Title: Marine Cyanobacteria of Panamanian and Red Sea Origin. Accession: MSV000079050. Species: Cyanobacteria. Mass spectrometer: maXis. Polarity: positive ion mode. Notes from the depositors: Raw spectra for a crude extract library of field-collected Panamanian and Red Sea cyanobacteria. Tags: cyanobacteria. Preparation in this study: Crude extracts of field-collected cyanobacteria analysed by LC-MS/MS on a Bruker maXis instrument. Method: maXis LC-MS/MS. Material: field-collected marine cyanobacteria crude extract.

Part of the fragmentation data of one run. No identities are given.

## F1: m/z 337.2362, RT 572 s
peak_mz,relative abundance
149.1328,5
177.1664,7
189.1280,8
202.2522,9
319.1721,7
321.3110,7
335.1210,7
335.2331,22
337.2361,100

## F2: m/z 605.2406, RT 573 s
peak_mz,relative abundance
326.2135,9
343.1899,10
446.2447,19
472.2249,12
473.2005,9
498.2057,9
499.2101,20
500.2220,25
501.2281,19
502.2317,15
528.2170,10
529.2238,23
530.2275,14
545.2142,9
602.4379,11
603.2233,28
603.4260,18
605.2398,100

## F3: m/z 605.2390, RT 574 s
peak_mz,relative abundance
323.2542,13
337.1686,12
498.2042,13
499.2166,12
500.2160,31
501.2295,24
502.2279,15
503.2336,9
529.2228,30
530.2283,16
531.2258,11
545.2158,10
546.2309,12
547.2319,20
548.2433,10
603.2292,25
603.3894,17
605.2374,100

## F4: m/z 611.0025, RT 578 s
peak_mz,relative abundance
334.1671,10
335.1654,17
394.3578,10
476.2161,11
485.2300,20
489.2186,8
521.2436,15
531.2382,17
542.2252,13
550.2548,11
573.0306,11
592.2668,10
607.2563,9
608.3952,9
609.0020,52
609.2702,100
609.3799,13
611.0054,49

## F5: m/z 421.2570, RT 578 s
peak_mz,relative abundance
106.8533,2
112.8794,2
125.0587,4
153.0562,6
171.0656,3
171.1380,16
172.1393,2
175.0624,2
182.1131,2
215.1511,2
249.1094,3
254.1302,2
309.1300,6
319.2057,3
418.2996,3
419.2487,3
419.2781,3
421.2561,100

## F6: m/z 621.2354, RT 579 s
peak_mz,relative abundance
337.2320,13
472.2302,28
474.2422,32
475.2537,10
487.2098,11
488.2122,16
489.2242,12
490.2257,16
499.2059,20
500.2217,12
516.2217,21
517.2185,11
532.2076,10
534.2266,17
535.2333,22
561.2106,15
619.2225,25
621.2334,100

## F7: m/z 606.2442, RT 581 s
peak_mz,relative abundance
475.2102,55
476.2179,46
477.2267,37
485.2312,61
499.2238,40
500.2217,76
501.2262,44
515.2391,79
516.2433,63
521.2527,36
531.2394,64
532.2397,39
549.2487,73
550.2556,80
559.2335,89
591.2656,100
603.2223,49
606.2390,60

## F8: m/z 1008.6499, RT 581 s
peak_mz,relative abundance
351.1358,2
411.2600,2
581.4014,2
592.3994,2
604.3908,2
622.3879,2
641.4181,3
659.4266,4
660.4336,5
678.9352,3
679.4487,2
681.4116,100
681.9144,41
682.0146,2
682.4164,52
682.7380,2
682.9159,7
683.4182,10

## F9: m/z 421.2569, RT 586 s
peak_mz,relative abundance
125.0592,4
153.0525,8
171.0679,12
227.1223,3
236.1206,4
309.1384,5
383.2036,2
403.3272,3
418.2921,4
419.2971,3
421.2576,100

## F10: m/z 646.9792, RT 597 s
peak_mz,relative abundance
117.0692,11
231.0721,11
252.0835,10
268.0754,10
318.0959,13
392.0441,14
428.0230,16
430.0117,12
446.0011,9
499.9856,12
507.0349,10
535.0714,9
545.0116,10
609.0037,22
610.9965,22
643.9838,17
644.9801,83
646.9788,100

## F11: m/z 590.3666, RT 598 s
peak_mz,relative abundance
431.1910,9
433.2378,7
446.2051,6
447.2155,6
459.2173,7
460.2264,25
461.2319,17
462.2385,6
492.2518,10
505.2225,24
506.2246,8
519.2366,7
532.2461,6
533.2538,100
534.2561,18
564.2361,10
565.2796,8
590.3644,11

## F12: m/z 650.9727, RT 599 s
peak_mz,relative abundance
156.0928,7
227.0599,8
242.0663,7
392.0514,10
393.0430,7
428.0107,11
465.9882,8
473.0608,9
502.9725,7
545.0155,6
547.9916,8
580.9891,11
610.9971,7
635.2863,12
646.9728,15
647.9777,32
648.9747,100
650.9747,48

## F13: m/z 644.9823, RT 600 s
peak_mz,relative abundance
318.0936,9
354.0676,8
390.0467,18
392.0478,12
426.0250,19
428.0193,19
433.0905,11
461.9996,10
463.9978,10
471.0654,8
497.9755,11
499.9739,12
501.9721,9
507.0419,8
580.9904,8
609.0033,10
642.9813,53
644.9807,100

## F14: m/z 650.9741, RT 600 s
peak_mz,relative abundance
126.0027,5
193.1007,6
255.0669,5
278.0416,7
290.0355,5
392.0446,6
430.0174,6
464.0045,5
465.9978,6
501.9783,7
582.9955,6
611.0024,6
612.0110,8
613.0006,12
646.9761,17
647.9818,47
648.9758,100
650.9740,32

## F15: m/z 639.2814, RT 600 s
peak_mz,relative abundance
102.0204,15
223.9988,19
255.0703,21
265.0549,22
336.0388,17
390.0429,59
398.0276,18
426.0245,26
469.9888,17
497.9822,26
505.0382,32
533.9524,20
535.0577,15
537.2542,20
551.2596,30
552.2754,63
636.2870,15
639.2807,100

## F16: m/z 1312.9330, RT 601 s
peak_mz,relative abundance
521.0569,15
593.0134,19
595.0085,34
596.0161,12
597.0054,29
628.9945,19
629.9811,12
630.9880,53
631.9893,19
632.9869,45
634.9815,28
664.9655,36
665.9692,15
666.9608,100
667.9632,22
668.9600,84
669.9587,23
670.9583,44

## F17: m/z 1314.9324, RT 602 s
peak_mz,relative abundance
593.0096,29
595.0096,33
597.0080,27
628.9895,22
630.9854,57
631.9958,30
632.9819,58
633.9891,17
634.9739,20
664.9647,16
666.9614,75
667.9680,37
668.9595,100
669.9638,30
670.9530,62
671.9644,28
672.9557,16
673.9647,15

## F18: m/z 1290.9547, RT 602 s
peak_mz,relative abundance
573.0167,8
580.9854,9
593.2751,21
609.0058,24
611.0045,11
613.0135,9
613.9931,9
614.9811,11
616.9641,10
642.9805,45
643.9919,13
644.9801,100
645.9837,31
646.9778,91
647.9810,20
648.9720,54
649.9747,19
650.9694,13

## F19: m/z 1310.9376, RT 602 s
peak_mz,relative abundance
523.0590,25
593.0135,25
594.0112,17
595.0125,46
597.0027,28
628.9921,46
630.9885,41
631.9879,20
632.9852,62
633.9814,16
634.9794,31
664.9645,42
666.9630,100
667.9655,29
668.9593,73
669.9637,41
670.9615,43
672.9623,17

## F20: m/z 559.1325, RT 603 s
peak_mz,relative abundance
151.1029,2
224.0682,3
225.0456,2
227.0440,2
268.0039,3
279.1263,2
285.0097,2
287.0034,2
300.0538,3
301.0586,5
356.0739,3
357.0726,2
371.1007,2
372.0990,3
373.1011,7
374.0938,3
557.4993,2
559.1316,100

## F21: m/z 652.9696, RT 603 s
peak_mz,relative abundance
392.0477,12
510.0453,7
540.0566,9
540.9544,9
580.9957,7
582.9963,13
583.9854,9
584.9860,8
585.9697,7
586.9808,7
612.0114,11
620.9703,8
635.2902,10
648.9791,19
649.9774,62
650.9729,100
651.2763,41
652.9680,22

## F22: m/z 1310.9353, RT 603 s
peak_mz,relative abundance
485.0815,10
523.0507,13
559.0351,12
593.0133,20
595.0090,33
596.0162,14
597.0087,20
628.9884,24
630.9843,56
631.9846,14
632.9832,52
634.9789,15
664.9685,36
666.9637,100
667.9681,29
668.9631,87
669.9628,18
670.9575,28

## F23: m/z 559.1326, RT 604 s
peak_mz,relative abundance
207.0328,2
223.0627,2
224.0633,3
225.0616,5
269.0000,2
283.0464,2
285.0092,2
298.0836,2
300.0630,3
301.0597,3
355.0731,2
357.0685,3
358.0634,2
371.1056,2
372.1043,3
373.0997,8
374.0989,2
559.1320,100

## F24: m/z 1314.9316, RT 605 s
peak_mz,relative abundance
485.0809,12
593.0139,15
595.0128,28
597.0073,27
628.9904,17
630.9858,49
631.9899,16
632.9833,43
633.9868,15
634.9814,26
664.9670,22
666.9644,79
667.9659,32
668.9612,100
669.9628,27
670.9579,61
671.9623,23
672.9576,20

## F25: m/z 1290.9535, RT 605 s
peak_mz,relative abundance
573.0288,4
580.9923,4
607.0081,5
608.0157,4
609.0015,15
610.0067,4
611.0019,15
613.0014,6
614.9693,4
642.9826,26
643.9880,13
644.9816,97
645.9834,23
646.9788,100
647.9822,28
648.9755,44
649.9796,10
650.9697,12

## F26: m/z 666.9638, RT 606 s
peak_mz,relative abundance
285.0661,36
320.0343,36
485.0800,83
486.0888,24
487.0820,47
521.0591,63
522.0618,20
523.0555,75
593.0081,28
595.0074,25
628.9865,35
629.9894,26
630.9869,100
631.9913,46
632.9857,82
633.9877,24
664.9664,38
666.9603,85

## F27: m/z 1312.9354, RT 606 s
peak_mz,relative abundance
593.0137,18
595.0102,34
596.0110,19
597.0059,28
628.9889,35
630.9869,63
631.9891,24
632.9830,53
633.9845,21
634.9805,21
664.9652,39
665.9671,17
666.9630,100
667.9674,33
668.9595,95
669.9639,28
670.9573,40
672.9538,13

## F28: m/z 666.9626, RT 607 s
peak_mz,relative abundance
285.0623,31
485.0809,80
486.0827,32
487.0825,47
521.0555,38
522.0618,36
523.0571,60
575.2640,40
628.9940,56
630.9862,100
631.9874,47
632.9825,78
633.9841,39
635.2830,56
636.2886,32
649.3011,35
664.9585,60
666.9631,70

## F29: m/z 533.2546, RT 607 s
peak_mz,relative abundance
207.0309,11
223.0643,66
225.0418,25
266.9991,25
281.0508,22
285.0103,39
297.0801,7
299.0633,29
355.0696,86
356.0693,6
371.1004,100
372.0983,6
500.2206,13
505.2609,6
515.2465,36
516.2474,10
531.2402,13
533.2547,61

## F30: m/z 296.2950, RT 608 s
peak_mz,relative abundance
97.1030,2
109.1030,2
125.1338,2
131.1113,2
139.1153,2
151.1523,3
159.1340,2
165.1589,2
209.0258,2
239.2374,20
240.2393,3
257.2476,100
258.2515,10
275.2598,16
276.2592,3
281.0483,2
285.0080,2
296.2939,36

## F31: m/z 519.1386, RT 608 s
peak_mz,relative abundance
147.0654,23
149.0440,36
225.0438,16
239.0987,16
281.0509,70
282.0507,23
283.0413,19
299.0619,100
300.0637,41
344.9762,21
359.0248,16
415.0356,43
416.0368,17
417.0357,15
503.1077,27
504.1032,19
516.3273,36
517.3344,39

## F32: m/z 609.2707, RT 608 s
peak_mz,relative abundance
263.2374,3
435.2298,6
463.2122,8
477.2302,16
478.2271,5
522.2236,3
531.2465,3
533.2605,4
535.2255,4
536.2452,5
537.2448,3
549.2446,3
550.2569,29
551.2614,14
552.2565,4
607.2759,4
607.4656,3
609.2708,100

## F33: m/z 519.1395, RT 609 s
peak_mz,relative abundance
147.0654,14
149.0444,42
221.0840,13
239.0960,17
281.0522,58
282.0508,19
299.0624,100
300.0631,40
301.0602,18
326.9630,13
344.9764,19
359.0324,15
415.0383,34
503.1067,25
504.1037,14
505.1070,15
516.3289,39
517.3419,21

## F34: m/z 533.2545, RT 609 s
peak_mz,relative abundance
149.0471,5
207.0324,12
223.0630,39
225.0426,34
266.9988,18
268.9766,4
281.0510,24
285.0106,34
297.0855,5
299.0620,32
355.0707,58
371.1018,100
372.1013,5
500.2176,6
515.2457,16
516.2464,9
517.2582,4
533.2550,34

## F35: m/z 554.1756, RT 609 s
peak_mz,relative abundance
207.0320,18
223.0641,69
224.0645,14
225.0443,35
226.0461,9
266.9997,17
281.0517,24
282.0518,7
285.0106,30
297.0828,18
299.0620,37
300.0633,11
355.0715,41
356.0712,11
357.0697,8
371.1031,100
372.1031,47
373.1001,24

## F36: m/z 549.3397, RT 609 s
peak_mz,relative abundance
147.0795,8
151.0737,7
179.0694,9
207.0337,18
223.0633,70
225.0435,43
227.0243,7
267.0041,12
281.0518,21
285.0107,26
297.0851,17
299.0616,53
331.2120,8
355.0693,30
371.1028,100
437.2160,7
534.2803,7
549.3387,76

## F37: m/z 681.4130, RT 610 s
peak_mz,relative abundance
334.1842,3
339.3631,3
423.2842,3
509.3019,4
511.3119,3
527.3154,7
528.3136,3
529.3329,4
603.3782,7
604.3932,3
605.3885,4
621.3950,4
643.4476,4
663.4096,4
677.5679,6
678.5661,4
679.3984,4
681.4122,100

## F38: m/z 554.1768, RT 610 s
peak_mz,relative abundance
207.0314,16
223.0638,65
224.0634,17
225.0440,41
266.9996,16
281.0514,28
285.0113,28
286.0089,12
297.0826,15
299.0612,34
301.0609,8
301.2119,9
355.0709,42
356.0710,12
357.0687,9
371.1019,100
372.1021,48
373.0988,30

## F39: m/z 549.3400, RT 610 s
peak_mz,relative abundance
207.0299,12
209.0108,8
223.0633,35
225.0419,33
281.0491,20
285.0095,24
297.0777,9
299.0612,22
331.2160,9
355.0700,38
371.1010,67
435.2500,9
437.2192,12
520.2476,17
546.3820,12
546.4828,12
547.3318,9
549.3401,100

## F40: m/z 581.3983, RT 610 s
peak_mz,relative abundance
109.1013,25
119.0831,22
147.1174,18
151.0752,22
169.0975,18
175.1494,16
197.1331,16
209.1328,23
223.1532,16
251.1778,35
253.1918,16
292.1575,16
411.2628,27
537.3724,20
579.2979,19
579.3577,17
579.4285,17
581.3993,100

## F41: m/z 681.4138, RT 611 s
peak_mz,relative abundance
105.0682,3
236.1519,2
326.1779,2
356.2864,2
449.2766,3
467.2877,6
527.3104,8
603.3804,10
604.3876,5
605.3822,3
621.3892,6
622.3994,3
643.4539,2
678.4119,3
678.5692,3
679.3214,3
679.4857,2
681.4124,100

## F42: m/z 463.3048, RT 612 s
peak_mz,relative abundance
64.9856,5
125.0580,4
153.0897,5
207.0311,6
208.0375,4
223.0611,5
225.1399,4
281.0530,5
320.2370,4
372.3580,4
381.3541,5
427.3577,5
445.3613,11
445.3728,11
446.3669,4
460.3465,5
461.3765,5
463.3040,100

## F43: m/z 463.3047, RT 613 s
peak_mz,relative abundance
134.0988,9
147.1201,5
165.1062,7
207.0379,5
213.0879,7
225.0945,7
228.1879,5
299.0607,9
307.8042,7
360.9908,7
410.3634,5
423.2284,5
424.2064,7
445.3682,12
461.2893,20
461.3418,7
461.3761,9
463.3054,100

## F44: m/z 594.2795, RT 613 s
peak_mz,relative abundance
296.2954,6
447.2153,7
459.2352,7
460.2243,9
461.2335,19
487.2404,7
488.2543,6
492.2437,6
505.2243,9
515.2345,9
533.2549,100
534.2571,43
535.2650,8
565.2767,6
590.2509,10
591.2499,52
592.2526,25
594.2780,100

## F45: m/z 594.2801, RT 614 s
peak_mz,relative abundance
447.2186,5
460.2234,12
461.2294,15
462.2353,5
476.2487,4
477.2561,5
487.2399,5
505.2232,12
533.2546,100
534.2570,43
535.2578,11
547.2690,4
564.2294,5
565.2804,4
575.2635,4
591.2492,16
592.2542,5
594.2786,61

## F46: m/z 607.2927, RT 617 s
peak_mz,relative abundance
327.2236,4
447.2175,3
459.2216,2
460.2258,4
461.2312,5
462.2339,2
507.2713,2
519.2363,2
520.2466,2
533.2535,24
534.2570,10
535.2706,18
536.2723,6
537.3342,2
578.2435,2
603.9565,2
605.4446,2
607.2922,100

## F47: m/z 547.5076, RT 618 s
peak_mz,relative abundance
135.1155,43
145.1002,53
265.2542,52
476.2177,100
477.2261,52
477.2678,87
488.2083,39
489.2327,43
493.2609,40
503.2455,88
504.2501,60
505.2538,51
521.2530,61
529.4969,96
530.5001,51
533.2819,53
545.4977,50
547.5010,80

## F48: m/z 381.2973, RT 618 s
peak_mz,relative abundance
156.9793,10
157.0165,10
169.1598,7
172.9909,10
183.0350,7
185.0102,12
198.0097,8
199.0231,12
226.0115,8
337.3072,8
339.1875,30
340.1817,10
357.1960,10
358.2003,11
359.1878,15
379.2423,7
379.2973,14
381.2984,100

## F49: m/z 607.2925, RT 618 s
peak_mz,relative abundance
327.2275,2
447.2201,2
460.2263,2
461.2324,3
462.2361,2
489.2596,1
505.2229,1
506.2296,2
506.2633,1
519.2364,2
533.2550,17
534.2584,6
535.2703,15
536.2708,5
537.2776,1
550.2565,2
578.2513,1
607.2923,100

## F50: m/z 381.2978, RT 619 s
peak_mz,relative abundance
154.9868,8
170.9964,9
174.9948,9
178.9762,8
179.0108,8
203.1757,8
213.0394,8
337.1595,8
339.1826,21
340.1831,12
341.1793,10
342.1793,9
357.1965,7
359.1839,15
361.3112,9
379.1746,9
379.2971,11
381.2982,100

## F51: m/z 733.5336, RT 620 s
peak_mz,relative abundance
145.0988,5
157.1041,5
173.1369,7
175.1501,7
209.1363,5
378.2609,13
379.2690,5
434.3246,5
500.3960,5
525.3757,5
660.5180,12
661.5079,9
672.4470,7
729.5449,6
730.4811,9
730.5613,8
731.4862,10
733.5326,100

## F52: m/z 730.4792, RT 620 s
peak_mz,relative abundance
119.0862,22
155.0862,29
157.1019,29
185.1308,23
201.1604,26
203.1473,38
237.1607,22
378.2625,77
379.2636,22
525.3694,36
526.3767,32
581.3921,36
582.3962,23
638.4258,25
660.5196,58
661.5226,28
672.4397,32
730.4775,100

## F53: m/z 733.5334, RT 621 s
peak_mz,relative abundance
109.0984,4
133.0982,4
135.1172,4
145.1024,7
158.1034,4
159.1184,4
185.1322,4
378.2624,15
379.2596,4
433.3121,4
474.3774,4
500.3924,6
525.3749,4
660.5128,7
661.5252,5
730.4728,6
731.4741,9
733.5333,100

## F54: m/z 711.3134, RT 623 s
peak_mz,relative abundance
161.1284,12
187.1126,24
236.0709,30
236.1478,20
244.1144,11
256.0838,15
350.2693,12
353.3032,30
381.2975,34
402.1218,11
456.3634,10
474.3764,19
475.3868,13
679.2850,67
680.2829,41
681.2888,19
708.4528,12
711.3087,100

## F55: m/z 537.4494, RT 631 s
peak_mz,relative abundance
151.0795,11
224.2324,20
294.2736,15
371.1145,13
417.3701,29
433.1951,12
434.2469,11
435.2482,12
447.2181,25
449.2234,11
493.4152,11
507.2713,32
508.2714,22
518.4860,13
534.2513,20
535.2687,98
535.3815,12
537.4479,100

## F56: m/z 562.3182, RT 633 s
peak_mz,relative abundance
254.2477,26
256.1577,24
311.2961,29
370.2588,38
420.2325,49
475.2594,32
477.2643,33
491.2298,35
492.2134,29
493.2578,62
503.2474,100
504.2417,30
521.2542,51
522.2381,26
537.2484,41
559.1245,31
560.1401,31
562.3165,85

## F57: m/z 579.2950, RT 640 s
peak_mz,relative abundance
145.0997,11
149.0973,11
157.1041,11
183.1190,20
209.1305,15
233.1319,10
253.1992,12
255.1862,10
283.2646,19
299.1945,9
355.1931,12
423.2526,9
449.2324,11
492.3596,27
533.2540,26
577.2773,28
577.5144,14
579.2961,100

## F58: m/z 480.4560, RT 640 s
peak_mz,relative abundance
109.1017,8
147.1155,9
182.1026,8
221.1226,6
229.1925,7
239.1441,6
242.1079,8
326.2889,8
417.3663,12
422.3161,9
443.4246,7
463.3575,8
477.3885,6
478.4374,11
480.4590,100

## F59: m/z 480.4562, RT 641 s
peak_mz,relative abundance
126.0321,7
141.0476,8
174.1282,7
257.1337,9
385.2351,5
418.3865,5
443.4199,16
444.4299,8
480.4563,100

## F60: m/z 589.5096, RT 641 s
peak_mz,relative abundance
122.1023,17
145.1028,17
162.1300,17
171.1168,18
184.1239,14
186.1440,17
187.1489,13
191.1534,15
251.1750,18
472.3270,14
493.3665,13
494.3705,31
503.2532,22
531.2366,14
586.4250,52
587.4286,43
587.5042,14
589.5065,100

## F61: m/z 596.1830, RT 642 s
peak_mz,relative abundance
145.1013,10
198.1415,10
313.2744,43
339.2889,23
467.1266,18
494.1502,53
495.1492,26
496.1537,12
536.1403,12
550.1809,13
551.1934,9
552.1821,14
567.1470,10
568.1895,15
570.1862,21
577.5201,21
578.5281,10
596.1838,100

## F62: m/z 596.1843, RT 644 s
peak_mz,relative abundance
121.1016,10
139.1140,9
313.2726,39
314.2768,14
339.2879,22
481.1454,10
494.1550,49
495.1559,33
496.1490,13
567.1420,11
568.1373,10
568.1878,29
569.1885,11
570.1879,15
577.5213,26
578.5174,11
581.1589,9
596.1826,100

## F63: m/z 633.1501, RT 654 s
peak_mz,relative abundance
175.1443,6
189.1249,6
223.0639,7
262.1445,9
371.0968,10
372.0995,7
373.0978,8
374.0919,6
375.1087,8
447.1174,7
458.2479,7
460.2657,7
472.0246,6
475.1972,6
604.2629,6
630.4117,6
631.4328,11
633.1492,100

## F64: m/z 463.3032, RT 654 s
peak_mz,relative abundance
111.1180,7
133.1102,8
147.1214,10
159.1146,7
187.1452,12
239.1050,6
270.2383,10
399.3615,14
422.3984,7
423.2531,8
427.3542,23
428.3590,8
445.3654,11
446.3642,9
449.4164,6
461.3233,8
461.3627,8
463.3036,100

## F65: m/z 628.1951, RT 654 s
peak_mz,relative abundance
167.0552,16
223.0639,65
225.0445,15
227.0322,17
266.9995,26
281.0512,31
282.0465,18
285.0107,35
286.0088,15
297.0824,28
298.0796,16
299.0617,23
355.0711,48
356.0731,19
371.1030,100
372.1039,38
373.0984,41
445.1244,25

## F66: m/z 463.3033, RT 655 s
peak_mz,relative abundance
107.0840,6
109.0999,6
123.0778,6
123.1131,10
135.1142,4
145.1031,6
151.0715,5
239.1834,5
275.2654,6
298.2679,5
351.1775,10
382.3533,6
409.3516,6
410.1363,4
422.2512,6
427.3556,9
449.3992,11
463.3042,100

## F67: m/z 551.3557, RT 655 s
peak_mz,relative abundance
45.0354,8
122.1067,7
144.0776,8
167.0708,6
205.1650,7
207.0683,8
225.0773,7
226.0824,6
246.1447,7
267.0886,7
309.2053,7
371.0971,7
490.3262,9
531.3839,10
533.2763,9
534.2877,6
549.3369,71
551.3569,100

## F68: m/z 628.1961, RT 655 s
peak_mz,relative abundance
207.0311,14
223.0645,44
224.0641,16
225.0436,26
267.0000,28
281.0521,23
285.0085,24
297.0816,14
299.0625,28
300.0622,9
355.0696,47
356.0731,17
357.0691,11
371.1007,100
372.1035,34
373.0989,19
445.1217,27
446.1217,20

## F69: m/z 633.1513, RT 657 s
peak_mz,relative abundance
223.0641,4
224.0668,4
225.0463,5
267.9985,6
281.0494,3
285.0105,4
287.0103,3
293.1743,5
299.0634,3
301.0562,6
357.0710,4
371.0978,9
372.0984,6
373.1010,14
374.0998,6
447.1208,4
572.3969,4
633.1501,100

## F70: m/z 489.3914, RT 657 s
peak_mz,relative abundance
151.0737,7
195.1036,5
236.1111,7
469.3148,4
487.3419,6
487.4305,5
489.3900,100

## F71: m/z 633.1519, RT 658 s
peak_mz,relative abundance
223.0631,7
225.0446,4
285.0094,6
287.0065,4
299.0656,6
356.0700,6
357.0677,7
358.0732,4
361.0193,3
371.1006,4
372.1021,6
373.1007,11
374.0996,5
559.2698,20
587.2656,6
619.2884,10
631.4347,4
633.1506,100

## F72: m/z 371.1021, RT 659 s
peak_mz,relative abundance
207.0359,11
265.0212,11
266.9995,42
268.9786,15
281.0536,16
283.0208,9
285.0110,37
286.0104,18
287.0085,10
288.9675,8
299.0630,15
301.0651,19
355.0699,100
356.0703,39
357.0676,15
358.0658,9
369.4193,8
371.1003,11

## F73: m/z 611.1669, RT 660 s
peak_mz,relative abundance
223.0632,53
224.0659,16
225.0453,32
226.0438,13
266.9976,23
285.0109,45
286.0121,16
299.0615,15
355.0701,74
356.0716,23
357.0694,20
371.1033,100
372.1043,44
373.0992,32
429.0893,21
445.1192,19
446.1166,22
608.2880,20

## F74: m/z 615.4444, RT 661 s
peak_mz,relative abundance
223.0650,53
224.0642,32
225.0428,25
268.0005,22
281.0483,22
285.0083,51
287.0089,21
299.0637,34
355.0719,48
356.0725,49
357.0692,45
358.0717,28
361.0377,33
371.1028,75
372.1035,58
373.1003,77
447.1205,28
615.4461,100
